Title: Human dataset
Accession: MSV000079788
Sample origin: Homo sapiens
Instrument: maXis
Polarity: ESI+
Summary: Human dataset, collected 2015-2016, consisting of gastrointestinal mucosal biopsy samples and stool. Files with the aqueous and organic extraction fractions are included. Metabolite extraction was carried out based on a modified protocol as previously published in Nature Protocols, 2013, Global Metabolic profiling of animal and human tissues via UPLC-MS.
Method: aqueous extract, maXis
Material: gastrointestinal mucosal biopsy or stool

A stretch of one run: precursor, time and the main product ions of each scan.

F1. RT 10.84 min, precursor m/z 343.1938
m=83.953 h=7
m=92.947 h=7
m=95.087 h=8
m=116.063 h=8
m=128.981 h=11
m=129.067 h=13
m=138.033 h=7
m=143.080 h=7
m=153.022 h=10
m=179.079 h=8
m=183.042 h=8
m=209.127 h=8
m=211.062 h=16
m=231.991 h=8
m=246.095 h=7
m=322.237 h=9
m=337.205 h=9
m=343.192 h=100

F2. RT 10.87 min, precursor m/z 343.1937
m=107.084 h=11
m=119.017 h=9
m=121.094 h=9
m=131.086 h=8
m=163.044 h=8
m=177.059 h=8
m=197.049 h=8
m=221.150 h=9
m=223.064 h=8
m=224.063 h=8
m=227.100 h=10
m=233.120 h=9
m=303.225 h=13
m=319.190 h=16
m=320.193 h=11
m=337.204 h=31
m=338.205 h=7
m=343.192 h=100

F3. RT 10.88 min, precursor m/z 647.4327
m=177.113 h=3
m=185.132 h=2
m=193.058 h=2
m=325.206 h=3
m=327.214 h=9
m=343.194 h=100
m=344.195 h=23
m=345.196 h=4
m=345.209 h=4
m=347.191 h=2
m=349.211 h=3
m=361.205 h=22
m=362.205 h=8
m=363.183 h=2
m=367.195 h=11
m=368.197 h=7
m=629.446 h=4
m=630.445 h=3

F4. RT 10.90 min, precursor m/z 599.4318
m=144.072 h=3
m=263.133 h=4
m=303.215 h=4
m=319.193 h=88
m=320.195 h=24
m=321.190 h=4
m=321.216 h=4
m=321.226 h=7
m=337.101 h=3
m=337.204 h=100
m=338.203 h=27
m=339.208 h=6
m=343.192 h=5
m=355.211 h=15
m=356.216 h=4
m=425.220 h=3
m=447.312 h=3
m=531.110 h=3

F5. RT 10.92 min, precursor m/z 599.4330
m=181.028 h=4
m=254.149 h=3
m=319.193 h=84
m=320.197 h=42
m=321.220 h=8
m=337.203 h=100
m=338.206 h=24
m=339.212 h=6
m=343.194 h=6
m=344.200 h=6
m=349.195 h=4
m=355.215 h=18
m=360.223 h=4
m=361.202 h=4
m=449.314 h=3
m=537.500 h=5
m=538.802 h=4
m=595.300 h=4

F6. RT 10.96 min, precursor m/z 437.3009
m=113.000 h=100
m=128.956 h=7
m=139.016 h=11
m=153.165 h=8
m=169.025 h=21
m=170.038 h=9
m=176.920 h=8
m=199.026 h=7
m=214.929 h=8
m=236.971 h=7
m=265.093 h=7
m=319.197 h=14
m=330.156 h=7
m=337.199 h=12
m=339.351 h=7
m=343.194 h=34
m=347.186 h=7
m=357.689 h=7

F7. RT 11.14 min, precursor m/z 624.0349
m=393.970 h=4
m=455.985 h=2
m=475.992 h=2
m=477.989 h=5
m=540.007 h=14
m=558.016 h=5
m=622.030 h=100
m=624.033 h=3

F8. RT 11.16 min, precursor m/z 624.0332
m=351.959 h=2
m=393.968 h=4
m=413.973 h=2
m=415.970 h=3
m=455.987 h=3
m=475.995 h=4
m=477.989 h=8
m=540.007 h=15
m=541.015 h=2
m=558.020 h=6
m=622.030 h=100
m=624.036 h=3

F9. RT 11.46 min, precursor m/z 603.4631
m=177.114 h=6
m=242.980 h=4
m=259.085 h=4
m=277.093 h=4
m=280.906 h=4
m=309.172 h=4
m=319.193 h=10
m=321.209 h=82
m=322.213 h=22
m=323.236 h=5
m=325.204 h=7
m=337.198 h=11
m=339.220 h=100
m=340.225 h=31
m=341.220 h=7
m=357.229 h=36
m=358.232 h=9
m=459.176 h=4

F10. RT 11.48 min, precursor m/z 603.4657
m=144.070 h=2
m=207.941 h=2
m=211.130 h=2
m=319.193 h=4
m=321.209 h=61
m=322.213 h=21
m=323.220 h=2
m=337.203 h=7
m=338.214 h=3
m=339.219 h=100
m=340.221 h=17
m=341.225 h=4
m=341.309 h=2
m=350.137 h=2
m=357.228 h=16
m=358.235 h=5
m=359.233 h=3

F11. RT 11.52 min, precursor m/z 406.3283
m=155.011 h=13
m=184.070 h=13
m=190.053 h=9
m=203.079 h=9
m=206.116 h=9
m=239.835 h=9
m=264.265 h=17
m=285.168 h=8
m=319.188 h=9
m=321.210 h=67
m=321.316 h=13
m=322.213 h=36
m=325.192 h=9
m=337.215 h=12
m=339.219 h=100
m=340.224 h=27
m=357.234 h=29
m=360.319 h=9

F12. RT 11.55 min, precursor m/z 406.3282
m=183.069 h=10
m=184.072 h=32
m=188.017 h=9
m=215.075 h=11
m=252.913 h=10
m=264.268 h=9
m=269.228 h=9
m=319.201 h=19
m=321.211 h=91
m=322.209 h=20
m=338.207 h=9
m=339.220 h=100
m=340.223 h=34
m=357.227 h=43
m=358.232 h=22
m=360.319 h=10
m=362.333 h=9
m=404.342 h=9

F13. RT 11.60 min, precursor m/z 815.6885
m=109.101 h=7
m=184.073 h=100
m=185.077 h=12
m=207.995 h=7
m=236.123 h=6
m=282.282 h=5
m=289.249 h=5
m=473.059 h=5
m=596.656 h=5
m=605.553 h=5
m=627.542 h=6
m=628.542 h=6
m=629.544 h=18
m=630.552 h=7
m=631.556 h=8
m=632.583 h=7
m=633.585 h=6
m=686.665 h=5

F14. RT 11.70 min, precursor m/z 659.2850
m=106.074 h=10
m=117.099 h=10
m=127.968 h=9
m=149.028 h=11
m=149.133 h=10
m=169.195 h=12
m=178.047 h=13
m=210.115 h=12
m=264.268 h=10
m=274.116 h=11
m=316.182 h=9
m=419.318 h=10
m=431.006 h=10
m=433.724 h=10
m=436.182 h=10
m=502.144 h=10
m=657.597 h=11
m=659.284 h=100

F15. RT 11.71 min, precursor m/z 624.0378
m=477.989 h=4
m=540.004 h=10
m=541.011 h=2
m=558.017 h=4
m=622.030 h=100
m=624.036 h=4

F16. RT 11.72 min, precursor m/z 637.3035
m=148.128 h=7
m=184.075 h=9
m=239.048 h=10
m=264.271 h=7
m=295.159 h=7
m=317.160 h=7
m=337.023 h=40
m=355.038 h=9
m=393.083 h=30
m=396.827 h=7
m=469.121 h=16
m=525.181 h=41
m=526.187 h=14
m=527.175 h=7
m=581.244 h=100
m=582.247 h=27
m=583.250 h=14
m=637.308 h=29

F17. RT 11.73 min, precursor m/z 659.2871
m=95.082 h=11
m=157.121 h=10
m=167.045 h=12
m=235.790 h=14
m=246.151 h=11
m=262.130 h=10
m=265.145 h=12
m=308.302 h=13
m=327.083 h=15
m=359.181 h=10
m=410.780 h=11
m=433.836 h=12
m=466.128 h=13
m=563.391 h=12
m=592.449 h=11
m=606.080 h=13
m=657.209 h=11
m=659.282 h=100

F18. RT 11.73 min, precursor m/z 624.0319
m=351.958 h=2
m=393.969 h=3
m=455.985 h=2
m=477.993 h=3
m=540.006 h=14
m=558.014 h=5
m=622.030 h=100
m=624.033 h=2

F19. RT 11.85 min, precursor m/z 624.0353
m=393.971 h=3
m=415.971 h=2
m=455.986 h=2
m=475.992 h=4
m=477.988 h=6
m=540.004 h=11
m=558.016 h=4
m=622.029 h=100
m=624.030 h=2

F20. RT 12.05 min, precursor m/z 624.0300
m=393.966 h=3
m=413.971 h=3
m=415.971 h=3
m=455.985 h=3
m=475.994 h=3
m=477.990 h=5
m=540.004 h=14
m=541.008 h=2
m=558.018 h=6
m=622.029 h=100
m=624.028 h=3

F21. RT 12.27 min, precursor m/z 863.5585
m=138.052 h=12
m=146.978 h=11
m=149.127 h=12
m=184.074 h=33
m=207.995 h=12
m=265.265 h=12
m=283.019 h=16
m=337.273 h=16
m=370.919 h=11
m=577.512 h=14
m=601.510 h=18
m=603.534 h=100
m=604.535 h=60
m=605.547 h=29
m=606.560 h=19
m=629.537 h=14
m=643.758 h=17
m=679.557 h=15

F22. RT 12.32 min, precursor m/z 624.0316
m=331.952 h=3
m=393.970 h=2
m=413.978 h=2
m=415.974 h=3
m=455.985 h=3
m=475.991 h=3
m=477.991 h=4
m=540.006 h=13
m=558.022 h=4
m=622.028 h=100
m=624.030 h=2

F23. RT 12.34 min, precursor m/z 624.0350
m=393.966 h=4
m=413.975 h=3
m=415.974 h=2
m=455.986 h=3
m=475.991 h=5
m=477.987 h=7
m=540.007 h=14
m=541.007 h=2
m=558.015 h=6
m=622.029 h=100
m=624.034 h=3

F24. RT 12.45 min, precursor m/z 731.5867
m=104.115 h=11
m=135.112 h=10
m=146.096 h=7
m=184.072 h=100
m=185.073 h=15
m=186.081 h=8
m=307.294 h=7
m=315.301 h=7
m=337.273 h=9
m=339.286 h=20
m=340.295 h=14
m=392.293 h=8
m=481.698 h=6
m=548.444 h=7
m=554.497 h=7
m=591.561 h=11
m=664.868 h=6
m=728.502 h=11

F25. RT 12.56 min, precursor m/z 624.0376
m=331.951 h=3
m=351.962 h=2
m=393.970 h=4
m=413.975 h=3
m=415.973 h=2
m=455.989 h=2
m=475.994 h=4
m=477.988 h=4
m=540.007 h=13
m=558.017 h=4
m=622.029 h=100
m=624.032 h=4

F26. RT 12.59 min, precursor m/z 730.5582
m=98.987 h=7
m=184.072 h=100
m=186.078 h=7
m=199.147 h=7
m=265.275 h=7
m=307.296 h=9
m=339.284 h=35
m=340.300 h=10
m=367.311 h=7
m=390.272 h=11
m=392.301 h=7
m=416.259 h=7
m=523.419 h=7
m=554.510 h=8
m=590.557 h=10
m=592.705 h=7
m=605.522 h=7
m=669.498 h=8

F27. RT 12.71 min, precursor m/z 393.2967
m=149.022 h=19
m=149.982 h=9
m=155.015 h=10
m=180.957 h=10
m=184.068 h=12
m=209.972 h=9
m=264.272 h=20
m=281.173 h=16
m=281.233 h=9
m=313.199 h=11
m=347.216 h=10
m=349.233 h=10
m=359.252 h=9
m=362.254 h=9
m=362.749 h=9
m=372.265 h=11
m=382.184 h=10
m=393.292 h=100

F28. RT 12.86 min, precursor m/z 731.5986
m=71.076 h=3
m=80.060 h=3
m=125.000 h=7
m=134.106 h=3
m=155.003 h=3
m=184.072 h=100
m=185.077 h=10
m=264.270 h=3
m=337.278 h=3
m=339.289 h=15
m=367.326 h=3
m=393.296 h=3
m=417.246 h=3
m=421.951 h=3
m=479.077 h=3
m=591.562 h=5
m=592.553 h=3
m=593.605 h=3

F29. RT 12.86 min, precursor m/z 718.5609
m=109.104 h=12
m=124.088 h=10
m=163.148 h=11
m=184.072 h=100
m=185.072 h=14
m=264.264 h=55
m=265.271 h=21
m=265.304 h=11
m=327.295 h=11
m=519.506 h=17
m=520.498 h=10
m=537.510 h=11
m=538.525 h=15
m=540.518 h=11
m=556.527 h=16
m=575.501 h=35
m=577.508 h=23
m=590.150 h=11

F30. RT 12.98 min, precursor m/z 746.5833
m=95.082 h=6
m=164.008 h=10
m=184.072 h=100
m=185.076 h=11
m=195.000 h=7
m=265.253 h=6
m=279.264 h=8
m=308.295 h=11
m=339.290 h=6
m=341.302 h=6
m=385.269 h=7
m=387.281 h=6
m=561.488 h=6
m=577.521 h=7
m=603.529 h=23
m=604.527 h=18
m=605.548 h=18
m=606.542 h=16

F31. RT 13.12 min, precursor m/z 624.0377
m=331.954 h=2
m=393.966 h=3
m=415.972 h=2
m=455.988 h=3
m=475.993 h=4
m=477.989 h=7
m=540.006 h=18
m=541.007 h=3
m=558.014 h=5
m=622.029 h=100
m=624.035 h=3

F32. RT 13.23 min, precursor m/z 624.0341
m=289.943 h=2
m=331.952 h=3
m=393.971 h=3
m=413.978 h=3
m=415.969 h=2
m=455.986 h=3
m=475.996 h=3
m=477.989 h=6
m=540.005 h=16
m=558.018 h=7
m=622.029 h=100
m=624.034 h=5

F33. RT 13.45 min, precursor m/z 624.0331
m=289.942 h=2
m=331.952 h=2
m=351.959 h=3
m=393.968 h=3
m=413.978 h=3
m=455.981 h=2
m=475.992 h=3
m=477.985 h=4
m=540.004 h=11
m=541.013 h=2
m=558.015 h=5
m=622.028 h=100
m=624.032 h=3

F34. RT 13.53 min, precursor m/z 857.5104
m=120.962 h=12
m=166.064 h=12
m=184.072 h=51
m=207.997 h=44
m=283.019 h=100
m=284.016 h=19
m=305.969 h=13
m=313.280 h=21
m=331.239 h=13
m=343.266 h=16
m=440.970 h=14
m=513.671 h=13
m=597.462 h=23
m=599.507 h=46
m=601.508 h=13
m=651.522 h=17
m=673.513 h=24
m=771.465 h=12

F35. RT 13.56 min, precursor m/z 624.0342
m=393.970 h=4
m=413.977 h=3
m=415.974 h=2
m=455.987 h=4
m=475.990 h=3
m=477.991 h=4
m=540.006 h=14
m=541.013 h=3
m=558.016 h=3
m=622.028 h=100
m=624.027 h=4

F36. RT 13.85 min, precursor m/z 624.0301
m=289.943 h=2
m=393.969 h=6
m=413.974 h=3
m=415.974 h=3
m=455.985 h=3
m=475.991 h=3
m=477.991 h=6
m=540.006 h=13
m=541.011 h=3
m=558.015 h=5
m=622.029 h=100
m=624.031 h=5

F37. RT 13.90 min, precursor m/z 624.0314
m=331.953 h=2
m=393.972 h=3
m=413.975 h=2
m=415.973 h=2
m=455.986 h=3
m=475.996 h=3
m=477.988 h=5
m=540.006 h=13
m=541.003 h=2
m=558.014 h=4
m=622.029 h=100
m=624.032 h=3

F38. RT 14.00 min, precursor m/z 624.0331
m=289.944 h=3
m=331.952 h=2
m=393.969 h=2
m=413.976 h=3
m=455.990 h=5
m=475.995 h=3
m=477.986 h=6
m=540.005 h=15
m=541.006 h=2
m=558.014 h=4
m=622.029 h=100
m=624.035 h=4

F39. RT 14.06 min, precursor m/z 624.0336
m=331.953 h=3
m=351.951 h=3
m=393.972 h=4
m=413.975 h=2
m=455.983 h=3
m=475.989 h=5
m=477.986 h=7
m=540.005 h=15
m=558.016 h=7
m=622.029 h=100
m=624.032 h=4

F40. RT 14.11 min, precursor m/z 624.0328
m=331.954 h=2
m=393.969 h=4
m=413.974 h=3
m=415.973 h=3
m=455.989 h=3
m=475.995 h=5
m=477.989 h=5
m=540.006 h=13
m=541.007 h=3
m=558.014 h=5
m=622.029 h=100
m=624.038 h=3

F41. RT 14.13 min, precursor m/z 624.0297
m=269.935 h=2
m=333.947 h=2
m=393.968 h=5
m=413.974 h=3
m=455.987 h=3
m=457.986 h=2
m=475.993 h=3
m=477.985 h=4
m=540.008 h=14
m=558.018 h=5
m=559.023 h=2
m=622.028 h=100
m=624.030 h=4

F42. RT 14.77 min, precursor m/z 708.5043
m=289.330 h=13
m=332.377 h=13
m=439.208 h=19
m=477.384 h=13
m=490.977 h=11
m=495.263 h=53
m=496.271 h=22
m=497.273 h=24
m=551.326 h=87
m=552.324 h=31
m=605.243 h=12
m=607.389 h=100
m=608.391 h=29
m=608.459 h=12
m=663.449 h=35
m=664.450 h=42
m=665.451 h=14
m=708.496 h=11

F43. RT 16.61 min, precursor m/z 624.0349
m=331.953 h=2
m=393.971 h=2
m=413.977 h=2
m=455.986 h=2
m=475.990 h=2
m=477.988 h=4
m=540.006 h=12
m=558.016 h=4
m=622.029 h=100
m=624.029 h=2

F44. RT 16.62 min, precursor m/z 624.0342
m=393.973 h=2
m=455.987 h=2
m=475.996 h=3
m=477.990 h=5
m=540.005 h=13
m=541.006 h=3
m=558.016 h=4
m=622.029 h=100
m=624.033 h=3

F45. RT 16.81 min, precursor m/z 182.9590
m=95.974 h=16
m=96.936 h=9
m=97.968 h=100
m=98.961 h=34
m=99.971 h=8
m=100.932 h=31
m=101.949 h=34
m=113.962 h=31
m=115.979 h=11
m=116.971 h=42
m=118.940 h=15
m=125.939 h=6
m=126.966 h=21
m=128.937 h=23
m=137.965 h=8
m=141.956 h=23
m=159.972 h=14
m=170.993 h=6
